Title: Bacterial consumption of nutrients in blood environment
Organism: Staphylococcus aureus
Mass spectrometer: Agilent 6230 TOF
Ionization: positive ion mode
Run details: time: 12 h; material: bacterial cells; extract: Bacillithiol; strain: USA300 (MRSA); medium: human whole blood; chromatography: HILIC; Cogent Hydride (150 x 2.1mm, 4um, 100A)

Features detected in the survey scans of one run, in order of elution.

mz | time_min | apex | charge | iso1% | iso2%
952.843 | 13.87 | 1.3e4 | - | - | -
268.252 | 13.87 | 1.0e4 | - | - | -
546.300 | 13.87 | 8.7e3 | - | - | -
952.624 | 13.88 | 1.7e4 | - | - | -
279.144 | 13.88 | 1.3e4 | - | - | -
608.921 | 13.88 | 1.0e4 | - | - | -
485.775 | 13.88 | 7.9e3 | - | - | -
857.756 | 13.90 | 1.9e4 | - | - | -
355.708 | 13.90 | 1.3e4 | - | - | -
355.963 | 13.90 | 1.1e4 | - | - | -
970.528 | 13.90 | 9.7e3 | 2 | 104 | -
263.173 | 13.90 | 8.4e3 | - | - | -
981.519 | 13.90 | 8.2e3 | 2 | 101 | -
857.561 | 13.92 | 3.1e4 | - | - | -
857.660 | 13.92 | 2.6e4 | - | - | -
632.357 | 13.92 | 1.5e4 | - | - | -
235.138 | 13.92 | 1.4e4 | - | - | -
171.092 | 13.92 | 1.3e4 | - | - | -
445.287 | 13.92 | 1.3e4 | - | - | -
170.076 | 13.92 | 1.0e4 | - | - | -
647.360 | 13.92 | 9.5e3 | 3 | 104 | -
861.455 | 13.92 | 9.2e3 | - | - | -
486.024 | 13.92 | 8.7e3 | - | - | -
486.272 | 13.92 | 8.3e3 | - | - | -
779.869 | 13.93 | 2.3e4 | - | - | -
215.116 | 13.93 | 1.8e4 | - | - | -
293.151 | 13.93 | 1.7e4 | - | - | -
285.098 | 13.93 | 1.2e4 | - | - | -
193.157 | 13.93 | 9.6e3 | - | - | -
203.101 | 13.93 | 8.6e3 | - | - | -
153.073 | 13.93 | 8.2e3 | - | - | -
474.276 | 13.93 | 8.1e3 | - | - | -
281.249 | 13.95 | 1.4e4 | - | - | -
235.083 | 13.95 | 1.3e4 | - | - | -
619.024 | 13.95 | 9.7e3 | 3 | 90 | -
1071.575 | 13.95 | 9.7e3 | - | - | -
254.238 | 13.97 | 3.0e4 | - | - | -
464.775 | 13.97 | 1.9e4 | - | - | -
464.523 | 13.97 | 1.9e4 | 2 | 63 | -
783.148 | 13.97 | 1.2e4 | - | - | -
238.118 | 13.97 | 9.4e3 | - | - | -
1071.453 | 13.97 | 9.2e3 | - | - | -
632.692 | 13.97 | 8.8e3 | - | - | -
315.031 | 13.97 | 8.1e3 | - | - | -
633.345 | 13.97 | 8.0e3 | - | - | -
269.113 | 13.98 | 4.7e4 | - | - | -
952.512 | 13.98 | 1.7e4 | - | - | -
632.031 | 14.00 | 1.5e4 | - | - | -
779.694 | 14.03 | 3.8e4 | - | - | -
265.179 | 14.03 | 1.0e4 | - | - | -
617.672 | 14.05 | 9.7e3 | - | - | -
200.030 | 14.05 | 7.7e3 | - | - | -
246.068 | 14.07 | 1.4e4 | - | - | -
270.112 | 14.07 | 1.1e4 | - | - | -
297.152 | 14.07 | 9.3e3 | - | - | -
783.234 | 14.07 | 9.0e3 | - | - | -
216.078 | 14.07 | 7.8e3 | - | - | -
952.395 | 14.08 | 1.7e4 | - | - | -
205.061 | 14.08 | 1.4e4 | - | - | -
262.095 | 14.08 | 9.0e3 | - | - | -
272.091 | 14.08 | 8.1e3 | - | - | -
459.401 | 14.08 | 7.9e3 | - | - | -
714.713 | 14.10 | 2.5e4 | - | - | -
263.092 | 14.10 | 1.5e4 | - | - | -
715.045 | 14.10 | 8.8e3 | - | - | -
513.042 | 14.10 | 8.0e3 | - | - | -
714.882 | 14.12 | 1.9e4 | - | - | -
513.292 | 14.12 | 1.0e4 | - | - | -
617.508 | 14.12 | 8.5e3 | - | - | -
191.064 | 14.12 | 7.7e3 | - | - | -
327.130 | 14.13 | 1.3e4 | - | - | -
200.034 | 14.13 | 8.3e3 | - | - | -
563.313 | 14.15 | 1.3e4 | - | - | -
451.053 | 14.15 | 1.3e4 | - | - | -
228.199 | 14.15 | 1.2e4 | - | - | -
563.064 | 14.15 | 1.1e4 | 2 | 96 | -
780.050 | 14.15 | 9.1e3 | - | - | -
450.654 | 14.17 | 1.2e4 | - | - | -
170.076 | 14.17 | 9.2e3 | - | - | -
236.090 | 14.17 | 9.1e3 | - | - | -
857.958 | 14.17 | 8.9e3 | - | - | -
302.974 | 14.17 | 8.8e3 | - | - | -
1071.698 | 14.17 | 8.7e3 | - | - | -
200.031 | 14.17 | 8.5e3 | - | - | -
450.856 | 14.18 | 1.9e4 | - | - | -
313.158 | 14.18 | 8.0e3 | - | - | -
277.141 | 14.20 | 8.8e3 | - | - | -
861.554 | 14.20 | 8.0e3 | - | - | -
779.526 | 14.22 | 3.7e4 | - | - | -
285.106 | 14.22 | 1.1e4 | - | - | -
151.627 | 14.22 | 9.6e3 | - | - | -
859.762 | 14.22 | 8.4e3 | - | - | -
228.099 | 14.23 | 2.0e4 | - | - | -
247.193 | 14.23 | 1.4e4 | - | - | -
84.995 | 14.23 | 1.4e4 | - | - | -
246.125 | 14.23 | 9.1e3 | - | - | -
351.184 | 14.23 | 8.1e3 | - | - | -
293.149 | 14.25 | 1.7e4 | - | - | -
192.050 | 14.25 | 1.2e4 | - | - | -
756.399 | 14.25 | 1.1e4 | - | - | -
222.112 | 14.25 | 1.0e4 | - | - | -
781.778 | 14.25 | 7.7e3 | - | - | -
322.194 | 14.27 | 1.4e4 | - | - | -
235.113 | 14.27 | 1.4e4 | - | - | -
297.281 | 14.27 | 1.0e4 | - | - | -
309.139 | 14.28 | 1.2e4 | - | - | -
76.038 | 14.30 | 1.7e4 | - | - | -
302.968 | 14.30 | 8.9e3 | - | - | -
832.014 | 14.30 | 7.9e3 | - | - | -
526.279 | 14.30 | 7.7e3 | - | - | -
203.061 | 14.32 | 1.5e4 | - | - | -
714.966 | 14.32 | 1.4e4 | - | - | -
171.090 | 14.32 | 1.3e4 | - | - | -
861.455 | 14.32 | 8.7e3 | - | - | -
617.338 | 14.32 | 7.7e3 | - | - | -
252.987 | 14.33 | 1.4e4 | - | - | -
285.101 | 14.33 | 1.1e4 | - | - | -
170.076 | 14.33 | 9.7e3 | - | - | -
607.067 | 14.33 | 7.7e3 | 2 | 89 | -
266.157 | 14.35 | 1.4e4 | - | - | -
617.842 | 14.35 | 9.6e3 | - | - | -
783.145 | 14.35 | 9.1e3 | - | - | -
783.496 | 14.35 | 9.1e3 | - | - | -
323.173 | 14.35 | 8.4e3 | - | - | -
486.059 | 14.35 | 8.1e3 | - | - | -
225.210 | 14.37 | 1.3e4 | - | - | -
262.097 | 14.37 | 8.9e3 | - | - | -
861.359 | 14.37 | 8.3e3 | 2 | 79 | -
861.120 | 14.37 | 7.8e3 | - | - | -
192.056 | 14.38 | 1.3e4 | - | - | -
290.235 | 14.38 | 1.1e4 | - | - | -
607.319 | 14.38 | 9.8e3 | - | - | -
861.256 | 14.38 | 8.8e3 | - | - | -
310.056 | 14.38 | 7.6e3 | - | - | -
237.109 | 14.40 | 2.0e4 | - | - | -
171.086 | 14.40 | 1.2e4 | - | - | -
486.264 | 14.40 | 9.7e3 | - | - | -
84.995 | 14.42 | 1.3e4 | - | - | -
265.177 | 14.42 | 1.2e4 | - | - | -
142.077 | 14.42 | 8.3e3 | - | - | -
188.057 | 14.42 | 8.0e3 | - | - | -
859.502 | 14.42 | 7.8e3 | - | - | -
245.118 | 14.43 | 2.9e4 | - | - | -
271.112 | 14.43 | 1.9e4 | - | - | -
112.554 | 14.43 | 1.3e4 | - | - | -
279.146 | 14.45 | 1.3e4 | - | - | -
200.036 | 14.45 | 9.1e3 | - | - | -
351.177 | 14.45 | 7.8e3 | - | - | -
489.063 | 14.47 | 2.6e4 | - | - | -
488.866 | 14.47 | 1.9e4 | - | - | -
407.556 | 14.47 | 1.6e4 | 2 | 50 | -
779.964 | 14.47 | 1.6e4 | - | - | -
203.064 | 14.47 | 1.6e4 | - | - | -
307.264 | 14.47 | 1.5e4 | - | - | -
687.850 | 14.47 | 1.2e4 | 2 | 117 | -
489.464 | 14.47 | 1.0e4 | - | - | -
715.056 | 14.47 | 9.5e3 | - | - | -
610.828 | 14.47 | 9.3e3 | 2 | 98 | -
315.032 | 14.47 | 8.5e3 | - | - | -
407.723 | 14.48 | 2.1e4 | 3 | 38 | -
489.247 | 14.48 | 2.1e4 | - | - | -
781.691 | 14.48 | 1.0e4 | - | - | -
269.115 | 14.50 | 3.5e4 | - | - | -
688.100 | 14.50 | 1.6e4 | 2 | 60 | -
165.004 | 14.50 | 7.8e3 | - | - | -
489.255 | 14.52 | 2.2e4 | - | - | -
407.891 | 14.52 | 1.6e4 | - | - | -
857.854 | 14.52 | 1.3e4 | - | - | -
783.497 | 14.52 | 1.0e4 | - | - | -
246.126 | 14.52 | 9.9e3 | - | - | -
250.182 | 14.53 | 2.8e4 | - | - | -
317.127 | 14.53 | 1.4e4 | - | - | -
300.115 | 14.53 | 1.0e4 | - | - | -
783.143 | 14.53 | 8.5e3 | - | - | -
611.077 | 14.55 | 1.1e4 | - | - | -
216.082 | 14.55 | 7.7e3 | - | - | -
266.154 | 14.57 | 1.3e4 | - | - | -
365.177 | 14.57 | 9.9e3 | - | - | -
780.050 | 14.57 | 9.0e3 | - | - | -
714.724 | 14.58 | 2.2e4 | - | - | -
714.885 | 14.58 | 1.7e4 | - | - | -
171.091 | 14.58 | 1.3e4 | - | - | -
112.553 | 14.58 | 1.2e4 | - | - | -
603.314 | 14.58 | 1.1e4 | - | - | -
602.913 | 14.58 | 8.2e3 | - | - | -
170.072 | 14.58 | 8.1e3 | - | - | -
229.123 | 14.60 | 1.7e4 | - | - | -
285.103 | 14.60 | 1.2e4 | - | - | -
603.112 | 14.60 | 1.1e4 | - | - | -
783.052 | 14.60 | 1.0e4 | - | - | -
142.082 | 14.60 | 7.8e3 | - | - | -
248.092 | 14.62 | 1.1e4 | - | - | -
753.638 | 14.62 | 8.1e3 | - | - | -
236.085 | 14.63 | 9.2e3 | - | - | -
196.093 | 14.65 | 1.2e4 | - | - | -
233.083 | 14.65 | 1.2e4 | - | - | -
262.095 | 14.65 | 8.4e3 | - | - | -
281.148 | 14.67 | 1.1e4 | - | - | -
857.856 | 14.67 | 1.1e4 | - | - | -
857.463 | 14.68 | 3.0e4 | - | - | -
